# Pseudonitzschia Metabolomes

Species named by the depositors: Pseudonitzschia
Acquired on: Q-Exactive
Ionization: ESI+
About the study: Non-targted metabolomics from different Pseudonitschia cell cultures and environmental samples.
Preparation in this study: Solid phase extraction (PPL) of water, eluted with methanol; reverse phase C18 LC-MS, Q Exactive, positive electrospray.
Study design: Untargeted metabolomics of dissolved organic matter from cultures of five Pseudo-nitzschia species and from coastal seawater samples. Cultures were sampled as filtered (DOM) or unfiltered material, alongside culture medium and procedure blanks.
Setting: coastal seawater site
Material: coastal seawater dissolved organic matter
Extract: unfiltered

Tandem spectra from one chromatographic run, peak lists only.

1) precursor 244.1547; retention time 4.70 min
226.1441:249 212.1284:318 198.1493:69 194.1178:999 176.1073:211 167.0706:52 166.1229:181 152.1072:533 130.1227:93 128.0708:91 114.0915:357 114.0551:195 98.0965:494 98.0602:78 97.0650:72 96.0809:104 86.0602:56 81.0701:223

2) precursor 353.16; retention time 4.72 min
353.1608:984 335.1501:999 335.1124:658 317.1389:782 307.1549:512 307.1167:478 289.1441:841 289.1087:609 271.1331:766 243.1381:558 229.1224:574 229.0867:413 187.1124:464 173.0967:442 171.1174:468 159.1178:431 157.1017:458 107.0857:413

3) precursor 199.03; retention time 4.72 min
176.0136:294 171.1577:67 158.0031:451 148.0187:29 125.0027:999 106.9921:408 97.0649:41 97.0077:179 78.9973:37

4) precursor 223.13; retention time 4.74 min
223.1327:404 205.1226:155 199.9969:105 196.9819:45 194.9664:182 178.9715:999 177.1276:83 177.0915:57 176.9809:110 167.0707:104 166.9715:69 165.0913:74 163.1121:446 159.1169:43 145.1015:52 135.1169:46 125.0599:45 121.1014:46

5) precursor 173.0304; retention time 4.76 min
173.0303:30 150.0144:999 132.0037:195 122.0194:649 99.0034:111 97.0078:27

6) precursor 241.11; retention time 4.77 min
241.1062:45 224.1649:28 223.1329:27 223.0975:25 222.9617:63 205.1221:21 195.1017:96 181.0863:999 177.0915:37 167.0708:23 163.1119:26 163.0757:35 149.0963:23 139.0754:21 135.0807:163 121.0648:24 107.0858:26

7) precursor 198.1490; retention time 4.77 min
198.1492:203 180.1387:22 174.9852:23 170.1543:999 152.1436:45 111.0443:23 88.1123:101 85.0650:45

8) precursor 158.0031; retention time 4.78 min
158.0030:20 148.0185:30 125.0025:999 106.9919:453 97.0076:460 78.9972:89

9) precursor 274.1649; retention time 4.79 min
251.0892:60 242.1389:82 224.1289:37 214.1442:53 182.9904:66 166.9955:52 161.0811:25 132.1022:28 129.0548:32 115.0756:32 114.0916:999 111.0441:51 96.0810:26

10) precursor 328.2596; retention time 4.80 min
328.2598:214 311.2326:29 310.2488:20 244.2023:71 228.1599:50 227.1759:136 226.1918:34 198.1494:28 197.1653:34 131.1181:77 114.0915:999 113.1075:23

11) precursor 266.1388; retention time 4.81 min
266.1414:335 249.1120:48 248.1284:101 220.1333:60 214.9725:60 203.1067:45 202.1224:50 196.9619:49 193.1227:999 191.1068:62 188.1062:49 175.1121:256 157.1015:77 147.1170:136 145.1014:57 133.1014:773 119.0857:102 105.0701:88

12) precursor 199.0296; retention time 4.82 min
176.0136:294 158.0031:454 148.0187:28 125.0026:999 106.9920:405 97.0077:178 78.9972:36

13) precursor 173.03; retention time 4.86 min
173.0303:29 150.0144:999 132.0037:201 122.0194:635 99.0034:111 97.0078:26

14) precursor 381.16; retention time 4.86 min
381.1548:999 363.1834:319 363.1455:756 345.1722:334 345.1342:603 335.1457:313 317.1391:724 303.1227:350 299.1282:537 289.1439:366 275.1279:324 271.1329:499 257.1166:352 229.1223:331 215.1069:367 171.1172:303 159.1168:310 157.1017:348

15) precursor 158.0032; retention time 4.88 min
158.0029:21 148.0184:31 130.0078:21 125.0024:999 106.9919:444 97.0076:450 78.9972:88

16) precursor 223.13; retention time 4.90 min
223.1317:243 205.1219:76 199.9969:111 196.9822:50 194.9663:161 178.9714:999 177.1273:43 177.0915:41 176.9809:119 167.0706:52 166.9715:55 163.1120:124 159.1171:39 149.0964:32 145.1015:36 125.0600:33 121.1014:36 95.0493:36

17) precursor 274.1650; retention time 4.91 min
256.1545:399 251.0892:61 242.1392:37 228.1598:238 224.1287:486 206.1180:310 197.1730:22 182.9906:73 180.1387:50 178.1229:93 166.9955:71 146.1178:70 129.0912:248 114.0915:999 111.0443:22 97.0649:27 96.0809:363

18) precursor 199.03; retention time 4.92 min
176.0136:299 158.0031:459 148.0187:31 125.0026:999 106.9921:412 97.0077:183 78.9972:38

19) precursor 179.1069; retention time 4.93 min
179.1068:999 161.0964:291 151.1121:57 137.0963:50 137.0601:39 136.0466:41 135.1170:36 133.1014:511 133.0648:48 123.0807:39 121.0650:50 119.0857:90 107.0857:237 105.0701:153 95.0494:46 93.0701:106 91.0544:77 81.0703:37

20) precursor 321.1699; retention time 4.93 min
321.1743:110 303.1588:606 261.1487:999 245.1172:98 243.1376:98 219.1020:125 191.1069:174 182.0273:208 177.0550:153 151.0757:119 149.0600:380 145.1015:77 133.0650:70 123.0442:124 121.0651:81 107.0857:89 105.0700:78 83.0858:75

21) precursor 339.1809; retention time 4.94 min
321.1703:71 303.1588:915 277.1434:138 261.1487:999 245.1167:98 243.1381:72 235.1332:173 219.1020:124 217.1225:55 191.1068:154 177.0550:141 151.0756:196 149.0600:308 145.1013:62 123.0443:105 107.0857:83 105.0700:67 83.0858:61

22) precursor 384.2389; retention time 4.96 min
349.1644:64 349.1283:71 331.1548:56 321.1694:365 321.1332:49 303.1588:999 285.1483:57 277.1437:122 261.1487:498 245.1178:59 243.1391:58 235.1334:78 219.1017:69 191.1069:60 151.0757:75 149.0600:127 120.0473:109 107.0858:52

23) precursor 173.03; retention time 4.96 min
173.0303:31 150.0144:999 132.0038:198 122.0194:634 99.0034:116 97.0078:25

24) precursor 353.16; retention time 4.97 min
353.1593:999 335.1503:732 335.1130:420 317.1399:656 289.1438:553 275.1286:292 271.1330:482 261.1487:400 261.1112:291 243.1381:430 229.1224:372 215.1077:401 173.0966:356 159.1172:294 145.1017:285 119.0859:306 109.0651:278 107.0859:295

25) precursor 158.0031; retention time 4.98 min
158.0029:21 148.0185:31 130.0078:21 125.0025:999 106.9919:448 97.0076:458 78.9972:92

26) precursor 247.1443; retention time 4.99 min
247.1448:635 230.1180:298 230.0779:51 229.1370:32 218.1055:31 212.1075:85 204.1389:28 202.1230:999 202.0830:59 201.0778:30 200.0944:37 176.1074:38 174.1280:118 174.0918:149 159.1168:34 148.1123:36 128.0708:41 100.0758:31

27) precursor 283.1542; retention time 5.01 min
283.1538:785 265.1438:354 247.1333:163 219.1020:60 209.0813:927 191.0706:186 181.1225:303 181.0864:266 167.0706:155 163.1120:999 163.0757:186 145.1015:68 135.0806:94 125.0600:155 121.1014:61 107.0858:65 103.0391:268 83.0494:59

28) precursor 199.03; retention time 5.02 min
176.0136:304 158.0031:451 148.0187:31 125.0026:999 106.9920:414 97.0077:176 78.9973:35

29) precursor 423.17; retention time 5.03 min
405.1958:424 405.1531:999 387.1425:853 377.1605:526 359.1503:961 341.1395:731 313.1432:558 299.1277:558 267.1381:443 257.1172:446 189.0912:421 175.0757:442 171.1164:489 161.0966:467 159.0811:456 147.0806:500 109.0650:524 95.0495:488

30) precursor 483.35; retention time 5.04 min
451.3293:100 355.1873:461 341.1718:139 325.1760:999 325.1418:56 310.1523:82 281.1497:85 266.1628:75 257.1135:355 251.1389:48 227.1752:40 208.1338:99 203.1394:44 114.0916:89 100.0759:68 96.0809:39 95.0492:36 93.0700:39

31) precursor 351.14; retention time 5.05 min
351.1440:999 333.1714:318 333.1348:565 319.8934:306 315.1592:232 315.1230:380 305.1389:444 287.1645:238 287.1284:461 269.1188:255 259.1321:316 245.1173:310 241.1226:298 227.1072:240 199.1120:274 185.0964:220 157.1017:228 145.1014:221

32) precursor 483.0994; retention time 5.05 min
483.0991:999 451.3292:27 355.1875:406 341.1719:124 325.1761:849 325.1421:47 310.1531:71 309.1470:33 281.1502:73 266.1631:44 257.1137:302 251.1407:32 208.1337:31 203.1394:66 114.0914:28 100.0759:101 95.0494:29 93.0701:46

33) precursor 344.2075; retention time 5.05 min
326.1966:999 309.1326:30 308.1856:197 298.2017:27 174.1126:40 156.1023:212 153.0915:48 138.0916:880 135.0807:67 121.0650:142 120.0810:99 110.0966:169 107.0857:65 95.0857:102 95.0494:42 93.0700:84 82.0653:32 79.0545:58

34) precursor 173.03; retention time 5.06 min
173.0304:30 150.0144:999 132.0038:200 122.0194:640 99.0034:110 97.0078:28

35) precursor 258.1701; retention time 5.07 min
240.1598:161 226.1442:47 222.1493:55 212.1648:137 208.1336:123 180.1385:40 130.1228:95 111.0442:38 98.0965:999 81.0701:99

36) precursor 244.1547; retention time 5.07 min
244.1537:81 226.1443:999 208.1336:39 198.1492:874 164.1437:43 128.0707:23 116.1072:188 114.0916:31 111.0442:25 99.0806:125 98.0966:400 85.0650:25 81.0702:167

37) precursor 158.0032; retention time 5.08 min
158.0029:20 148.0185:32 130.0078:21 125.0025:999 106.9919:447 97.0076:462 78.9972:92

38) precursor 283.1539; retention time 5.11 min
283.1538:794 265.1438:345 247.1333:196 219.1017:88 209.0813:707 191.0706:138 181.1226:286 181.0864:247 167.0708:153 163.1121:999 163.0756:158 159.1173:85 149.0962:86 145.1014:95 135.0806:121 125.0599:146 121.1014:110 103.0392:275

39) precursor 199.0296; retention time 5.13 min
176.0136:294 158.0031:453 148.0187:29 130.0079:20 125.0026:999 106.9920:409 97.0077:178 78.9972:36

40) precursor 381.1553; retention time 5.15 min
381.1536:999 363.1452:816 345.1340:647 335.1495:460 317.1391:717 299.1284:437 289.1440:407 271.1335:510 257.1181:322 243.1380:361 229.1226:453 215.1077:336 187.1121:321 173.0959:334 163.0757:315 157.1018:350 145.1019:331 119.0858:345

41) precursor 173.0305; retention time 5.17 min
173.0303:31 150.0144:999 132.0038:203 122.0194:659 99.0034:111 97.0078:26

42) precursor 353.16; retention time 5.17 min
353.1599:999 335.1498:748 335.1115:310 317.1389:614 307.1548:346 289.1440:747 275.1286:413 271.1334:454 261.1496:301 247.1332:315 243.1386:495 229.1228:420 215.1077:384 159.1170:314 157.1019:289 147.0806:299 145.1014:308 119.0859:327

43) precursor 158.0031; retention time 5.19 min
148.0185:28 130.0078:20 125.0025:999 106.9919:445 97.0076:443 78.9972:89

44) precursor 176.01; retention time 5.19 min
176.0137:161 166.0293:48 158.0032:220 148.0187:69 130.0081:26 125.0027:999 106.9921:374 97.0078:256 78.9973:42

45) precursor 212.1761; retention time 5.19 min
212.1761:834 170.1542:999 152.1436:353

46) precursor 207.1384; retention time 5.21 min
207.1377:849 189.1278:611 189.0913:263 179.1065:172 161.1329:206 161.0965:402 161.0602:166 151.0758:177 149.0965:463 147.1172:244 147.0808:332 133.1015:235 123.1170:442 123.0806:241 119.0859:376 107.0858:214 105.0701:261 85.0287:999

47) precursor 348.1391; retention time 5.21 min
325.1231:999 307.1120:188 292.0886:53 289.1019:57 285.1230:25 285.0919:260 267.0811:396 249.0697:25 241.0668:25 223.0910:22

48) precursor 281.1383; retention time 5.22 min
281.1370:999 263.1278:915 245.1177:246 236.1288:193 235.1326:324 221.1171:518 217.1229:369 203.1066:311 189.1277:180 175.1120:225 161.0965:231 137.0235:167 133.1014:183 127.1121:244 119.0858:171 113.0236:288 111.0807:508 109.1014:195

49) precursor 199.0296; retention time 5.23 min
176.0137:292 158.0032:451 148.0187:31 139.0755:36 125.0027:999 106.9921:416 97.0078:179 78.9973:40

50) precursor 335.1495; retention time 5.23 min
335.1494:999 317.1764:246 317.1393:504 299.1645:189 299.1284:261 289.1442:350 271.1338:364 257.1182:170 243.1382:230 229.1226:230 201.1276:176 183.1167:188 182.0817:186 173.0965:197 164.0708:219 159.1174:176 119.0860:192 109.0650:181

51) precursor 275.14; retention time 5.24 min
275.1403:999 258.1129:149 257.1273:66 252.0908:48 247.1453:71 230.1183:61 229.1208:75 228.9621:49 211.1119:38 210.9512:107 187.1117:55 152.0710:346 145.1018:42 136.0760:632 108.0811:184 95.0492:46 93.0701:110 91.0546:64

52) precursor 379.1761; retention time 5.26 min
379.1753:999 361.1661:456 361.1283:277 343.1555:375 343.1169:172 333.1696:207 333.1331:226 315.1595:435 315.1234:267 297.1490:280 269.1530:218 269.1187:191 241.1233:218 213.1274:185 187.1119:169 185.1331:170 173.0964:218 171.1171:229

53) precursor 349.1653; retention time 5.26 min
349.1676:97 331.1557:61 326.1266:56 313.1440:34 303.1598:30 303.1226:28 285.1488:55 281.1498:999 267.1385:28 243.1391:29 229.1220:26 215.1079:26 197.1330:26 187.1119:26 163.1120:26 157.1017:26 147.0919:293 109.0651:30

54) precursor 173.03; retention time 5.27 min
173.0304:32 150.0144:999 132.0038:199 122.0194:641 99.0034:110 97.0078:27

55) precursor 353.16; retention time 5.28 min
353.1596:591 335.1497:395 317.1387:314 289.1437:438 277.0090:261 271.1334:243 229.1226:235 207.1382:434 153.0915:231 150.1043:453 149.0964:679 147.1170:229 123.0807:495 109.1014:277 109.0650:678 107.0857:260 99.0442:999 95.0493:579

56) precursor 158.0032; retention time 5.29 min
158.0030:20 148.0185:30 130.0078:21 125.0025:999 106.9920:454 97.0076:470 78.9972:88

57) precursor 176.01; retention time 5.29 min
176.0137:157 166.0293:48 158.0032:232 148.0187:67 130.0080:25 125.0027:999 106.9921:374 97.0078:259 78.9973:42

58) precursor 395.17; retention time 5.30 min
395.1727:913 377.1617:999 359.1505:604 349.1691:388 331.1552:810 331.1172:405 317.1397:405 313.1434:630 285.1489:483 271.1338:466 229.1224:446 225.1275:381 161.0962:394 159.1172:384 157.1013:365 123.0804:414 109.0650:408 95.0493:375

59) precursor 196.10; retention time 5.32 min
196.0970:167 168.1022:64 164.0709:999 154.0864:21 136.0758:48 116.0496:21 113.9639:29 108.0811:40 91.0544:31

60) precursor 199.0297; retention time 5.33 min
176.0137:294 158.0032:454 148.0187:30 125.0027:999 106.9921:415 97.0078:184 78.9973:40

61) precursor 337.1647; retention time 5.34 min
337.1646:999 319.1549:643 319.1177:313 301.1436:454 291.1598:334 273.1488:468 259.1322:263 255.1385:303 245.1539:227 231.1382:297 213.1279:222 199.1124:231 182.0821:314 173.0964:221 171.1171:235 164.0709:535 157.1018:218 109.0651:226

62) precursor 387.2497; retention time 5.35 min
387.2453:179 369.2399:294 355.2245:95 337.2124:282 259.2019:64 242.1756:776 228.1603:222 227.1752:72 210.1494:999 182.1544:247 146.1179:57 140.0714:61 129.0912:58 128.0708:98 114.0916:510 111.0444:125 100.1123:189 97.0651:59

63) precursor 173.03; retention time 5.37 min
173.0303:31 150.0144:999 132.0037:201 122.0194:651 99.0034:118 97.0078:27

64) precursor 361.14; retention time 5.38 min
352.2398:137 343.1251:119 333.1446:162 315.1325:121 301.1181:472 297.1210:36 283.1079:380 273.1236:999 271.1091:36 255.1135:423 241.0972:45 227.1194:157 213.1029:58 200.0948:75 199.1244:88 185.1091:42 178.0865:73 100.1121:33

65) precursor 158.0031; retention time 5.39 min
158.0029:20 148.0185:31 130.0078:21 125.0025:999 106.9919:453 97.0076:462 78.9972:91

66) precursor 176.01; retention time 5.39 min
176.0137:157 166.0293:49 158.0032:230 148.0187:73 130.0080:25 125.0027:999 106.9921:382 97.0078:257 78.9973:44

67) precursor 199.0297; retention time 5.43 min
176.0137:296 158.0032:464 148.0187:29 130.0080:22 125.0027:999 106.9921:411 97.0078:175 78.9973:34

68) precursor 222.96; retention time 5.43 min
222.9616:999 205.1225:31 199.9969:53 196.9823:21 194.9665:77 178.9715:468 177.0913:19 176.9810:62 167.0708:16 166.9715:30 165.0912:16 163.1121:43 159.1172:17 149.0964:15 149.0237:14 145.1015:15 121.1013:16 107.0857:21

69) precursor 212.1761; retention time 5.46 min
212.1760:795 170.1541:999 152.1436:432

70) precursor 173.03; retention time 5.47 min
173.0304:32 150.0144:999 132.0037:202 122.0194:648 99.0034:115 97.0078:27

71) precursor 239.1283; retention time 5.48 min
239.1277:884 221.1177:193 207.1020:197 203.1069:95 193.1227:103 189.0914:209 179.1071:999 165.0913:102 161.0965:318 151.1121:95 147.0807:114 139.0756:151 137.0964:107 137.0600:218 133.1014:177 119.0858:175 115.0392:406 107.0857:95

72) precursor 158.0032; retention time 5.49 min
158.0029:21 148.0185:33 130.0078:22 125.0025:999 106.9920:445 97.0077:455 78.9972:91

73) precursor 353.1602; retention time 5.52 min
353.1593:999 335.1496:721 335.1107:413 317.1390:549 307.1539:384 289.1437:683 271.1328:469 243.1381:509 229.1228:315 215.1074:329 187.1120:342 173.0967:307 159.1170:334 157.1016:320 147.0808:305 123.0805:334 107.0855:331 93.0701:332

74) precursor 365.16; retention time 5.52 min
365.1594:999 347.1866:281 347.1500:517 329.1384:317 319.1548:268 301.1435:470 283.1329:274 273.1488:273 259.1335:252 257.1549:211 255.1383:303 241.1238:250 227.1435:184 213.1279:202 199.1120:245 171.1170:218 145.1015:200 93.0702:194
